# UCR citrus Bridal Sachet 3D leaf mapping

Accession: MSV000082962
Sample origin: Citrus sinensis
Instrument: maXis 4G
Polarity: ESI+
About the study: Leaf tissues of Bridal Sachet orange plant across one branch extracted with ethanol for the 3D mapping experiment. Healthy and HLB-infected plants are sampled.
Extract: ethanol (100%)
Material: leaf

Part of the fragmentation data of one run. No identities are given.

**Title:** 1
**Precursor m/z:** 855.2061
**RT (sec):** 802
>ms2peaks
(149.0512;6)
(223.0627;5)
(224.0671;6)
(225.0442;9)
(226.0463;4)
(227.0235;4)
(281.0561;5)
(285.0068;12)
(297.0750;4)
(299.0621;18)
(300.0630;13)
(301.0595;6)
(355.0741;10)
(356.0730;11)
(357.0693;9)
(358.0667;7)
(360.0267;6)
(361.0288;5)
(371.1008;16)
(372.0991;5)
(373.0994;9)
(374.0863;7)
(429.0799;5)
(446.1119;8)
(447.1212;4)
(503.1113;4)
(504.1097;6)
(855.2039;100)

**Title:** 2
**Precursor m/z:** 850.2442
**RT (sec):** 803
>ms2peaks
(149.0479;13)
(221.0830;11)
(223.0603;25)
(225.0429;36)
(269.9740;11)
(281.0526;31)
(283.0309;20)
(284.0594;10)
(285.0024;49)
(287.0099;16)
(297.0830;13)
(299.0622;39)
(345.0089;11)
(355.0706;69)
(356.0587;17)
(357.0753;18)
(359.0271;56)
(360.0306;28)
(369.1245;13)
(371.0979;100)
(372.1098;15)
(373.0860;20)
(429.0908;21)
(445.1230;38)
(446.1241;22)
(447.1170;15)
(503.1049;17)
(850.2482;10)

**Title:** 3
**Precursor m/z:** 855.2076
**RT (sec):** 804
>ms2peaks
(151.0509;5)
(224.0659;14)
(225.0386;9)
(227.0207;5)
(263.0776;4)
(281.0505;6)
(285.0116;6)
(289.0124;5)
(297.0749;7)
(299.0745;10)
(300.0619;9)
(301.0582;7)
(324.9809;5)
(355.0724;16)
(356.0732;4)
(357.0627;10)
(359.0286;8)
(361.0290;6)
(371.1026;25)
(373.0939;14)
(375.0739;7)
(430.0875;7)
(446.1235;7)
(447.1182;6)
(851.5366;6)
(852.2447;6)
(852.5429;5)
(855.2068;100)

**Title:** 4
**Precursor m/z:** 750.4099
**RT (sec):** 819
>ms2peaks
(271.0768;2)
(331.1425;4)
(335.0658;3)
(487.1827;2)
(631.4559;2)
(639.2832;3)
(655.3152;2)
(693.3519;9)
(694.3491;4)
(695.3516;2)
(696.3527;2)
(709.2688;3)
(709.3826;100)
(710.3866;47)
(711.3223;3)
(711.3806;38)
(712.3848;13)
(713.3809;2)
(750.4050;3)

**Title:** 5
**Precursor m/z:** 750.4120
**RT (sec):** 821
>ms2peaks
(317.0409;2)
(387.2066;2)
(487.1823;5)
(631.4305;3)
(693.3517;14)
(694.3560;6)
(695.3528;5)
(709.3809;100)
(710.3849;43)
(711.3826;38)
(712.3860;16)
(713.3947;2)

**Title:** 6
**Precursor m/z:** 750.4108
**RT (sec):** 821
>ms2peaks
(219.0937;4)
(269.1065;2)
(387.2144;2)
(388.2176;3)
(471.1506;3)
(489.1703;3)
(693.3559;10)
(694.3530;7)
(695.3503;5)
(709.3844;100)
(710.3876;40)
(711.3807;43)
(711.4597;2)
(712.3865;13)
(713.3781;3)

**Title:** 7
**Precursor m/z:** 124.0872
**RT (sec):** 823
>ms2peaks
(122.9698;2)
(123.0592;1)
(123.0930;11)
(123.9646;5)
(124.0369;11)
(124.0870;100)
(124.1526;1)

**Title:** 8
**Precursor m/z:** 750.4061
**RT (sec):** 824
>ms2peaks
(219.0971;3)
(255.0333;4)
(331.1460;5)
(333.0722;3)
(336.0717;2)
(387.2181;4)
(447.1494;3)
(471.1517;4)
(473.1364;2)
(487.1815;5)
(508.2072;2)
(693.3496;14)
(694.3434;4)
(695.3499;6)
(697.3617;3)
(709.3828;100)
(710.3851;41)
(711.3781;32)
(711.4702;3)
(712.3794;14)
(713.3776;4)
(726.6639;2)

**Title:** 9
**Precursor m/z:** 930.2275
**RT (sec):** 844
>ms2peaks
(176.0462;3)
(225.0464;7)
(226.0549;4)
(227.0356;4)
(239.0971;4)
(269.1048;3)
(285.0199;3)
(299.0647;6)
(300.0667;4)
(315.9993;3)
(344.9865;3)
(353.1327;3)
(355.0644;7)
(357.0723;6)
(358.0688;3)
(361.0222;5)
(371.0943;10)
(372.0997;6)
(373.0949;9)
(424.1673;3)
(445.1320;5)
(447.1143;5)
(524.1354;4)
(563.8823;3)
(593.0568;4)
(598.0074;3)
(609.3512;3)
(930.2214;100)

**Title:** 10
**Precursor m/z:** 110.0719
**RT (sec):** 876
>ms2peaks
(80.9388;9)
(110.0722;100)

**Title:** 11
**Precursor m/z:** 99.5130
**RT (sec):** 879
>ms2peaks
(88.0052;49)
(97.0099;100)
(97.9904;7)

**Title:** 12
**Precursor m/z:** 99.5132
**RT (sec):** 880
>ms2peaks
(78.9998;4)
(87.0082;4)
(88.0054;34)
(89.0040;6)
(92.9492;3)
(93.0014;4)
(97.0108;100)
(98.0086;34)

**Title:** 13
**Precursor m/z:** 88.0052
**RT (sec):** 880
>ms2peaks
(74.9404;100)

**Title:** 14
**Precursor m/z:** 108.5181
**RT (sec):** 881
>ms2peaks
(85.0512;18)
(86.0096;28)
(96.0133;28)
(97.0087;13)
(98.0135;100)
(101.0147;19)
(106.0349;35)

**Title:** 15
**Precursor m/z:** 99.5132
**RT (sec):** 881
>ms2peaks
(74.9380;12)
(79.9978;9)
(83.9962;10)
(88.0059;49)
(89.0034;10)
(89.0671;6)
(92.9468;5)
(96.9730;7)
(97.0110;100)
(98.0078;28)

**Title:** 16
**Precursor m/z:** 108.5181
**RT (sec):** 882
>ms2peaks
(78.0041;37)
(82.9991;14)
(86.0069;14)
(87.0053;100)
(87.0508;12)
(88.0074;18)
(93.9555;9)
(96.0093;62)
(97.0137;17)
(97.9913;13)
(98.0146;45)

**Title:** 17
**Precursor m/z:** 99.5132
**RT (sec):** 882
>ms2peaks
(78.0019;11)
(78.9991;7)
(87.0060;100)
(88.0051;46)
(89.0033;34)
(90.0035;10)
(91.0086;10)
(94.9416;14)
(96.0119;57)
(97.0092;94)
(97.0277;27)
(98.0083;41)

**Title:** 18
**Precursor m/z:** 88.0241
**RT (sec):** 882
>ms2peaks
(77.0329;78)
(77.9945;58)
(86.0074;100)

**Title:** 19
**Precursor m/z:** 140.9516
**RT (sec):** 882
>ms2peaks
(90.9493;7)
(97.9727;5)
(98.9784;16)
(101.9458;9)
(111.9678;7)
(113.9439;4)
(113.9594;4)
(114.9815;6)
(116.9839;8)
(118.0183;8)
(118.9408;14)
(119.0124;7)
(126.9358;5)
(128.9403;7)
(129.9948;6)
(131.9723;9)
(140.9507;100)

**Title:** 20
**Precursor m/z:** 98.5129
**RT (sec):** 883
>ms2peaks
(79.0195;7)
(84.0011;7)
(85.9140;3)
(86.0049;6)
(87.0048;85)
(88.0068;19)
(89.0027;5)
(90.9461;4)
(92.9451;3)
(95.0108;16)
(96.0099;100)
(97.0096;17)

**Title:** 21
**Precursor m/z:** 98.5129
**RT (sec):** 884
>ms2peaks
(74.9393;3)
(77.0026;3)
(78.0030;10)
(86.0060;4)
(87.0046;86)
(88.0064;3)
(88.0241;4)
(90.9477;6)
(96.0102;100)
(96.9968;3)
(97.0085;6)

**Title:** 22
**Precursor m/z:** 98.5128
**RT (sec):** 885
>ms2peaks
(78.0028;5)
(78.9977;4)
(86.0064;11)
(87.0042;98)
(88.0055;22)
(88.0228;5)
(90.9488;8)
(93.9586;4)
(95.0111;18)
(96.0104;100)
(96.0659;6)

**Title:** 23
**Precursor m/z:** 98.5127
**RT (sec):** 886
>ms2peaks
(78.9984;4)
(79.0173;6)
(82.9949;3)
(86.0076;11)
(86.1194;5)
(87.0052;100)
(88.0084;6)
(90.0093;3)
(90.9466;4)
(95.0131;3)
(96.0096;80)
(97.0108;13)

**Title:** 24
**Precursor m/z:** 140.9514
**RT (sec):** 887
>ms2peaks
(88.0012;7)
(89.9425;6)
(90.9499;9)
(98.9773;14)
(113.9773;8)
(116.9354;3)
(118.9438;7)
(123.9639;5)
(131.9743;14)
(131.9985;5)
(134.9970;18)
(135.9575;3)
(140.9501;100)

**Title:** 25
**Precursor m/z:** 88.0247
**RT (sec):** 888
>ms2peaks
(77.9986;61)
(82.9976;97)
(86.0066;100)

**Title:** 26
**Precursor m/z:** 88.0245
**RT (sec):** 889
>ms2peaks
(86.0103;100)
(86.4942;78)

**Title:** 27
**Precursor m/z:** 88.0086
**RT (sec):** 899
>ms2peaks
(74.9407;26)
(78.0019;100)
(81.9409;33)

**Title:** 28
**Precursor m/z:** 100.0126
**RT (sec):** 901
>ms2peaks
(74.9372;3)
(77.9991;11)
(87.0060;100)
(90.1072;4)
(90.9472;9)
(90.9618;7)
(96.0125;25)
(97.0133;6)
(97.9191;4)
(97.9996;4)

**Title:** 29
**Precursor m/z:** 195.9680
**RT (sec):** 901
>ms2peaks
(107.0528;5)
(111.9785;15)
(113.9359;4)
(113.9640;18)
(127.9981;7)
(129.9943;6)
(131.9532;8)
(132.9609;35)
(140.9582;8)
(149.9582;12)
(150.9711;28)
(151.9554;9)
(153.9758;5)
(154.9624;7)
(155.9755;52)
(158.0055;5)
(160.8985;10)
(168.0965;12)
(172.9601;8)
(173.9868;100)
(178.9655;8)
(190.9836;8)
(191.9940;5)
